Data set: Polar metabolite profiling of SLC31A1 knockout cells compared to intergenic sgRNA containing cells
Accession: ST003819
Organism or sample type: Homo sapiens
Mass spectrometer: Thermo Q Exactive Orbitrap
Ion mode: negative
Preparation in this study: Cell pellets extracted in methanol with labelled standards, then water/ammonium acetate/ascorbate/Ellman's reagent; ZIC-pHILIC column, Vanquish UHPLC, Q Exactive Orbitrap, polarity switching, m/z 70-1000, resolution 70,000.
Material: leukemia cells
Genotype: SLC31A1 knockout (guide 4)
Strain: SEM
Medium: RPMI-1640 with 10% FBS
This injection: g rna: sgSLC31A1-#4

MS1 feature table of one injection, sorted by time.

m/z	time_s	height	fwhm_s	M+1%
223.046	536	1.6e6	20	-
411.095	536	1.6e6	9	17
234.062	536	1.5e6	11	-
257.981	536	6.9e5	17	-
246.062	536	4.9e5	114	-
422.143	536	4.8e5	7	-
283.046	536	2.6e5	15	-
125.002	536	2.4e5	11	-
163.061	536	2.1e5	7	-
342.064	536	1.9e5	5	-
179.020	536	1.8e5	6	-
231.062	537	2.2e6	9	-
664.119	537	6.8e5	13	34
152.035	538	1.5e6	10	-
272.089	538	1.4e6	31	-
397.079	538	8.3e5	13	-
165.019	538	6.2e5	11	-
145.051	538	2.9e5	32	-
108.045	538	2.4e5	10	-
343.033	539	2.2e6	17	13
165.098	539	2.1e6	10	-
369.085	539	1.4e6	10	-
329.073	539	1.2e6	18	-
71.014	539	8.8e5	6	-
357.067	539	6.7e5	16	-
353.054	539	5.4e5	20	-
203.056	539	4.1e5	13	-
252.033	539	4.1e5	20	-
301.078	539	3.6e5	8	-
353.018	539	3.6e5	13	-
251.041	539	2.9e5	5	-
166.014	539	2.9e5	10	-
87.009	540	1.6e6	13	-
325.023	540	9.0e5	10	-
220.083	540	5.1e5	11	-
101.004	540	4.3e5	15	-
353.070	541	2.4e6	13	12
85.029	541	1.5e6	13	-
99.009	541	1.2e6	16	-
334.076	541	1.2e6	31	-
187.022	541	9.5e5	11	-
135.037	541	3.6e5	20	-
101.004	541	3.0e5	21	-
368.088	541	2.4e5	11	-
123.902	541	2.3e5	45	-
277.943	541	2.0e5	11	-
489.069	541	1.9e5	13	-
88.040	543	1.1e6	11	-
339.240	543	6.4e5	9	-
100.040	543	5.6e5	22	-
84.770	543	5.3e5	10	-
206.997	543	3.9e5	13	-
92.047	543	3.8e5	10	-
369.045	543	3.3e5	11	-
368.073	543	3.0e5	17	-
273.092	543	2.7e5	21	-
183.013	543	2.2e5	17	-
339.057	544	1.8e6	11	-
339.053	544	1.8e6	11	-
332.076	544	1.4e6	26	-
439.090	544	8.5e5	13	-
71.014	544	7.5e5	5	-
135.025	544	6.8e5	25	-
338.910	544	6.6e5	9	-
327.036	544	4.9e5	9	-
421.011	544	4.9e5	18	-
191.037	544	4.4e5	17	-
333.068	544	4.2e5	26	-
513.107	544	3.6e5	8	-
338.057	544	3.1e5	9	-
119.035	544	1.8e5	15	-
366.073	545	5.4e5	16	-
396.024	545	5.3e5	11	-
519.103	545	3.8e5	15	-
124.040	545	2.5e5	89	-
245.971	545	2.2e5	14	-
421.062	546	7.9e5	11	-
249.025	546	7.3e5	20	-
139.985	546	5.5e5	14	-
177.040	546	4.0e5	39	-
268.018	546	2.4e5	22	-
163.061	546	2.2e5	14	-
158.046	546	1.9e5	9	-
367.069	547	2.3e6	16	-
85.029	547	1.2e6	12	-
269.014	547	6.8e5	17	-
296.041	547	3.5e5	16	-
195.030	547	3.2e5	16	-
293.068	547	3.0e5	6	-
193.008	547	2.9e5	21	-
130.014	547	2.8e5	9	-
248.973	547	2.8e5	122	-
279.059	547	1.9e5	22	-
192.052	548	6.0e5	10	-
197.977	548	3.8e5	7	-
334.059	548	3.6e5	16	-
377.053	548	2.1e5	8	-
495.116	548	1.8e5	9	-
171.041	549	4.4e5	10	-
168.043	549	3.2e5	13	-
427.090	549	2.9e5	9	-
337.095	549	2.6e5	8	-
260.992	549	2.5e5	82	-
171.139	549	2.3e5	89	-
394.068	549	1.8e5	12	-
221.030	551	1.3e6	14	-
395.064	551	6.8e5	10	-
176.057	551	3.3e5	10	-
224.056	551	2.0e5	30	-
412.099	551	1.8e5	7	-
375.074	552	3.3e5	18	-
237.004	552	3.0e5	10	-
426.954	552	2.4e5	12	-
406.099	552	2.3e5	22	-
250.057	552	2.2e5	13	-
206.067	553	5.1e5	52	-
197.977	553	4.5e5	6	-
267.072	553	4.4e5	28	-
251.077	553	2.1e5	14	-
187.025	554	1.4e6	8	-
168.030	554	1.1e6	20	-
346.056	554	1.1e6	9	-
306.052	554	9.7e5	28	-
449.074	554	6.3e5	14	-
249.042	554	5.5e5	21	-
259.984	554	2.5e5	63	-
322.980	554	2.2e5	18	-
197.911	554	2.0e5	24	-
123.056	554	1.7e5	36	-
115.004	555	2.5e6	10	-
291.036	555	1.9e6	13	14
127.040	555	5.1e5	16	-
121.041	555	3.5e5	46	-
493.100	555	2.6e5	23	-
381.068	555	2.5e5	14	-
135.971	555	2.1e5	31	-
118.051	556	1.7e6	10	-
71.014	556	7.5e5	47	-
389.053	556	4.4e5	17	-
283.046	556	2.9e5	58	-
587.111	556	2.3e5	18	-
197.999	556	2.0e5	16	-
662.104	558	1.5e6	10	28
166.054	558	5.4e5	100	-
143.035	558	4.5e5	25	-
383.083	558	2.9e5	12	-
276.041	558	2.7e5	28	-
376.088	558	2.4e5	28	-
264.072	559	1.4e6	16	-
171.030	559	1.3e6	20	-
259.046	559	1.3e6	24	-
173.046	559	8.1e5	12	-
540.053	559	7.7e5	13	-
363.093	559	6.7e5	15	-
391.080	559	5.1e5	7	-
283.067	559	4.9e5	13	-
121.029	559	4.3e5	94	-
438.078	559	4.1e5	15	-
224.020	559	2.1e5	8	-
363.037	559	2.0e5	15	-
390.084	559	1.9e5	6	-
449.093	559	1.8e5	10	-
433.099	559	1.7e5	10	-
346.992	559	1.7e5	10	-
127.051	560	1.0e6	9	-
375.057	560	9.7e5	16	18
466.088	560	9.6e5	33	-
300.073	560	7.4e5	10	-
236.020	560	3.5e5	15	-
464.073	560	2.6e5	14	-
384.057	560	2.4e5	13	-
247.093	560	2.2e5	10	-
354.104	560	2.0e5	31	-
173.057	560	2.0e5	6	-
204.051	560	1.9e5	15	-
290.060	560	1.9e5	13	-
109.029	560	1.8e5	25	-
435.100	560	1.8e5	6	-
303.036	561	9.2e5	25	-
465.069	561	7.4e5	18	24
113.036	561	6.7e5	14	-
111.020	561	3.7e5	12	-
595.097	561	3.0e5	12	-
361.069	561	2.2e5	12	-
493.064	561	1.8e5	8	-
437.074	562	2.2e6	16	-
184.025	562	1.1e6	56	-
218.067	562	7.6e5	13	-
165.019	562	6.6e5	41	-
155.035	562	6.6e5	53	-
435.059	562	5.3e5	13	-
241.035	562	3.9e5	53	-
456.087	562	3.9e5	14	-
323.043	562	2.6e5	41	-
293.034	562	2.3e5	20	-
390.073	562	2.0e5	14	-
141.019	563	9.3e5	14	-
309.082	563	9.2e5	25	-
418.068	563	7.8e5	13	-
391.069	563	6.6e5	14	-
